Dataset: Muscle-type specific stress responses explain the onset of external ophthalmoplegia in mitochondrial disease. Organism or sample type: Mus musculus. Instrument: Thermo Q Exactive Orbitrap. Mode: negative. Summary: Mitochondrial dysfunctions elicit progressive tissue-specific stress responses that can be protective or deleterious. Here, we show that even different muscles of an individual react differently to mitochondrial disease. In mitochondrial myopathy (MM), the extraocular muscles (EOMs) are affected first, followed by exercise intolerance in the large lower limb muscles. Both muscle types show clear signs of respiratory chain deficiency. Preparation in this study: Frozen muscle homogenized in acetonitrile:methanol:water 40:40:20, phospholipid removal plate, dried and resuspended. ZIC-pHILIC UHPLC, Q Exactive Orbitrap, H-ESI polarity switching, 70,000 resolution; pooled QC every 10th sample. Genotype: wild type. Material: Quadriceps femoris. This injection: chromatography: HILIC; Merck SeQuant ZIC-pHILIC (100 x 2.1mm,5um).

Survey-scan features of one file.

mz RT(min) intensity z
167.504 12.66 5.9e5 -
138.971 12.72 3.3e5 -
60.988 12.74 1.7e6 -
194.937 12.74 1.1e6 -
166.054 12.74 4.9e5 -
194.928 12.80 7.9e6 -
173.009 12.80 6.7e6 1
98.956 12.80 6.3e5 -
129.019 12.82 2.4e6 -
196.923 12.82 7.0e5 -
85.030 12.84 5.8e5 -
114.056 12.84 3.5e5 -
74.994 12.84 2.7e5 -
288.987 12.86 3.3e5 -
154.062 12.88 5.7e5 -
61.006 12.90 8.1e6 -
115.040 12.94 4.2e5 -
227.202 13.00 2.8e5 -
61.005 13.08 6.9e6 -
422.088 13.08 4.6e5 -
59.025 13.09 5.8e5 -
74.994 13.09 3.1e5 -
60.980 13.12 2.7e6 -
61.005 13.14 6.5e6 -
176.936 13.14 4.2e5 -
59.997 13.15 3.9e5 -
115.040 13.15 2.6e5 -
101.025 13.17 3.4e5 -
157.123 13.25 5.4e5 -
59.014 13.28 2.9e6 -
101.061 13.28 3.6e5 -
96.970 13.30 7.4e6 -
194.947 13.30 1.2e6 -
292.923 13.33 5.8e5 -
85.030 13.43 2.6e5 -
89.047 13.53 4.0e5 -
60.021 13.55 3.9e5 -
114.056 13.57 2.8e5 -
129.020 13.61 3.5e5 -
173.009 13.61 3.1e5 -
89.023 13.63 1.0e6 -
117.020 13.65 2.8e5 -
96.970 13.67 6.4e6 -
62.013 13.75 3.3e5 -
60.981 13.77 7.9e6 -
345.215 13.77 3.3e5 -
143.108 13.77 2.9e5 -
85.030 13.81 2.1e5 -
191.015 13.85 3.3e5 -
61.006 13.91 4.5e6 -
89.028 13.91 3.9e5 -
59.014 13.93 3.1e6 -
131.083 13.93 4.6e5 -
176.936 13.93 3.2e5 -
213.078 13.96 2.8e5 -
61.006 14.04 7.8e6 -
80.965 14.10 5.2e5 -
91.022 14.12 5.4e5 -
115.040 14.12 2.7e5 -
61.006 14.14 8.6e6 -
60.981 14.16 2.7e6 -
85.030 14.16 2.3e5 -
60.021 14.20 3.9e5 -
62.013 14.24 3.5e5 -
165.041 14.26 2.8e5 -
256.236 14.26 2.6e5 -
163.061 14.26 2.3e5 -
59.014 14.28 2.9e6 -
101.025 14.32 3.5e5 -
292.923 14.32 3.4e5 -
143.108 14.34 4.1e5 -
166.054 14.44 6.4e5 -
292.923 14.46 4.3e5 -
61.998 14.48 1.6e6 -
62.013 14.50 3.9e5 -
59.025 14.54 6.0e5 -
59.997 14.62 4.1e5 -
347.040 14.66 2.6e5 -
59.014 14.68 2.9e6 -
74.025 14.70 2.6e5 -
209.030 14.70 2.6e5 -
80.965 14.72 3.8e5 -
89.047 14.76 3.7e5 -
112.052 14.78 1.8e6 -
121.030 14.78 5.8e5 -
103.041 14.78 3.9e5 -
176.936 14.86 3.4e5 -
192.023 14.88 4.1e5 -
115.040 14.94 2.7e5 -
61.005 14.96 8.5e6 -
283.264 14.96 2.5e5 -
114.056 15.00 3.6e5 -
62.013 15.00 2.7e5 -
133.014 15.02 3.0e5 -
87.045 15.02 1.8e5 -
237.124 15.06 4.1e5 -
145.098 15.08 3.7e6 1
59.014 15.10 3.1e6 -
209.030 15.12 3.5e5 -
60.980 15.17 3.1e6 -
